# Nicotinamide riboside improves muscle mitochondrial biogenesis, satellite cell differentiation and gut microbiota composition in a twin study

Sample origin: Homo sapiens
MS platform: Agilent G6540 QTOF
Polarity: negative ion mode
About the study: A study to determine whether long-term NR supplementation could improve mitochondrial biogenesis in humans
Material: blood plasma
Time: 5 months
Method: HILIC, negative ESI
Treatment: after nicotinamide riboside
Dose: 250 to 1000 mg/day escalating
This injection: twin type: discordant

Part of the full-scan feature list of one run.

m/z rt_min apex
505.002 12.20 1.3e3
390.999 12.21 1.9e3
444.989 12.21 1.3e3
502.995 12.23 1.3e3
322.996 12.24 1.5e3
416.993 12.25 1.6e3
488.998 12.27 1.3e3
342.985 12.27 1.3e3
561.000 12.28 1.3e3
338.993 12.29 1.4e3
611.000 12.30 1.6e3
448.996 12.30 1.5e3
538.999 12.34 1.3e3
386.991 12.38 1.3e3
346.997 12.46 1.4e3
424.993 12.47 1.3e3
